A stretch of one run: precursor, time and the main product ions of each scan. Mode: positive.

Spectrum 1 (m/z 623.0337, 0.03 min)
Peak | Peak m/z | RelativeIntensity
1 | 623.033 | 100
2 | 540.009 | 91
3 | 477.990 | 54
4 | 558.017 | 33
5 | 393.971 | 29
6 | 541.011 | 28
7 | 455.986 | 27
8 | 475.999 | 15
9 | 415.975 | 15
10 | 349.964 | 14
11 | 245.940 | 13
12 | 331.957 | 13
13 | 413.979 | 11
14 | 353.961 | 11
15 | 269.937 | 10
16 | 289.944 | 10
17 | 457.986 | 10
18 | 559.020 | 10

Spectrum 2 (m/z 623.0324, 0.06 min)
Peak | Peak m/z | RelativeIntensity
1 | 540.009 | 100
2 | 623.032 | 83
3 | 558.016 | 44
4 | 475.994 | 23
5 | 541.007 | 17
6 | 477.989 | 15
7 | 455.986 | 13
8 | 415.972 | 12
9 | 331.955 | 12
10 | 393.973 | 10
11 | 433.980 | 10
12 | 353.957 | 9
13 | 391.980 | 9
14 | 457.985 | 8
15 | 351.951 | 8
16 | 352.953 | 8
17 | 274.930 | 7
18 | 394.066 | 7

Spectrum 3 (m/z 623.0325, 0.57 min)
Peak | Peak m/z | RelativeIntensity
1 | 540.006 | 100
2 | 623.034 | 58
3 | 558.020 | 29
4 | 477.993 | 25
5 | 475.996 | 24
6 | 393.971 | 14
7 | 331.954 | 13
8 | 415.979 | 12
9 | 478.987 | 12
10 | 351.957 | 11
11 | 455.987 | 11
12 | 208.966 | 10
13 | 353.961 | 10
14 | 167.949 | 8
15 | 320.042 | 7
16 | 253.132 | 7
17 | 290.931 | 7
18 | 272.103 | 7

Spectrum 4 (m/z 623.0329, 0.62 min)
Peak | Peak m/z | RelativeIntensity
1 | 540.005 | 100
2 | 623.035 | 67
3 | 477.989 | 35
4 | 455.991 | 33
5 | 475.994 | 29
6 | 558.015 | 21
7 | 478.992 | 18
8 | 541.011 | 16
9 | 393.972 | 16
10 | 290.927 | 14
11 | 494.004 | 12
12 | 274.934 | 11
13 | 331.957 | 11
14 | 371.975 | 10
15 | 433.996 | 10
16 | 351.960 | 10
17 | 275.072 | 9
18 | 411.980 | 9

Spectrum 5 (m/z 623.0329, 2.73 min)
Peak | Peak m/z | RelativeIntensity
1 | 623.035 | 100
2 | 540.006 | 72
3 | 475.999 | 52
4 | 477.994 | 45
5 | 413.981 | 36
6 | 125.991 | 26
7 | 558.019 | 25
8 | 455.987 | 19
9 | 352.947 | 17
10 | 541.010 | 16
11 | 331.961 | 16
12 | 393.972 | 14
13 | 149.093 | 14
14 | 171.078 | 14
15 | 415.980 | 14
16 | 524.324 | 14
17 | 354.376 | 13
18 | 520.009 | 13

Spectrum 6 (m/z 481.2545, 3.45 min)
Peak | Peak m/z | RelativeIntensity
1 | 252.123 | 100
2 | 253.127 | 20
3 | 139.037 | 13
4 | 388.048 | 7
5 | 262.961 | 7
6 | 190.122 | 7
7 | 180.043 | 6
8 | 162.033 | 6
9 | 321.955 | 6
10 | 176.133 | 6
11 | 173.099 | 6
12 | 290.867 | 6
13 | 355.095 | 6
14 | 391.022 | 6
15 | 274.114 | 6
16 | 479.047 | 6
17 | 156.149 | 6
18 | 172.119 | 6

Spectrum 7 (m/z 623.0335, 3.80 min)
Peak | Peak m/z | RelativeIntensity
1 | 623.035 | 100
2 | 540.009 | 71
3 | 477.988 | 50
4 | 393.973 | 26
5 | 558.018 | 20
6 | 475.998 | 19
7 | 351.953 | 18
8 | 229.923 | 16
9 | 413.976 | 15
10 | 352.948 | 14
11 | 415.978 | 13
12 | 455.989 | 12
13 | 391.972 | 12
14 | 86.100 | 11
15 | 84.092 | 11
16 | 414.979 | 11
17 | 174.984 | 10
18 | 289.945 | 10

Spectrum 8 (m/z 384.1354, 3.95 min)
Peak | Peak m/z | RelativeIntensity
1 | 223.086 | 100
2 | 211.085 | 44
3 | 224.092 | 25
4 | 202.127 | 19
5 | 223.127 | 17
6 | 212.132 | 17
7 | 307.183 | 16
8 | 212.091 | 15
9 | 277.176 | 15
10 | 120.085 | 15
11 | 367.134 | 15
12 | 295.093 | 14
13 | 96.101 | 13
14 | 294.103 | 13
15 | 300.153 | 13
16 | 102.086 | 13
17 | 214.097 | 13
18 | 94.066 | 13

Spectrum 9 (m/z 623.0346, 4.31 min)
Peak | Peak m/z | RelativeIntensity
1 | 623.035 | 100
2 | 540.010 | 97
3 | 558.012 | 51
4 | 477.994 | 40
5 | 393.974 | 32
6 | 475.996 | 28
7 | 458.003 | 24
8 | 333.950 | 22
9 | 455.999 | 19
10 | 351.971 | 18
11 | 413.978 | 17
12 | 415.970 | 17
13 | 620.722 | 16
14 | 428.474 | 16
15 | 541.010 | 16
16 | 224.000 | 15
17 | 209.138 | 14
18 | 352.945 | 14

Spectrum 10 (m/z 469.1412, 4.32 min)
Peak | Peak m/z | RelativeIntensity
1 | 246.068 | 100
2 | 247.066 | 34
3 | 202.089 | 14
4 | 128.056 | 12
5 | 227.015 | 11
6 | 395.030 | 10
7 | 146.032 | 10
8 | 299.047 | 10
9 | 249.977 | 9
10 | 158.017 | 9
11 | 162.099 | 9
12 | 335.152 | 9
13 | 212.092 | 9
14 | 172.135 | 9
15 | 281.939 | 9
16 | 342.974 | 9
17 | 295.127 | 8
18 | 314.988 | 8

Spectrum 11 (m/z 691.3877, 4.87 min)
Peak | Peak m/z | RelativeIntensity
1 | 357.191 | 100
2 | 358.192 | 38
3 | 211.131 | 30
4 | 149.026 | 7
5 | 359.199 | 7
6 | 408.938 | 6
7 | 207.216 | 5
8 | 616.292 | 5
9 | 169.049 | 5
10 | 227.089 | 5
11 | 523.087 | 5
12 | 207.005 | 5
13 | 109.064 | 5
14 | 143.061 | 5
15 | 290.159 | 5
16 | 597.200 | 5
17 | 104.107 | 4
18 | 426.213 | 4

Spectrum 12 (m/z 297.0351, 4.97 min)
Peak | Peak m/z | RelativeIntensity
1 | 269.038 | 100
2 | 241.045 | 55
3 | 297.034 | 45
4 | 224.060 | 44
5 | 225.046 | 37
6 | 271.038 | 30
7 | 172.076 | 25
8 | 214.036 | 20
9 | 95.090 | 18
10 | 213.050 | 16
11 | 224.098 | 13
12 | 270.043 | 12
13 | 200.077 | 11
14 | 159.076 | 10
15 | 242.047 | 10
16 | 123.119 | 10
17 | 196.073 | 10
18 | 208.093 | 10

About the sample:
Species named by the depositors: Homo sapiens
Acquired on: maXis
Preparation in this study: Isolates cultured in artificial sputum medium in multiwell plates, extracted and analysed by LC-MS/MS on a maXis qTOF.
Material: culture
Medium: artificial sputum medium
Title: CF Strains ASM Media
Accession: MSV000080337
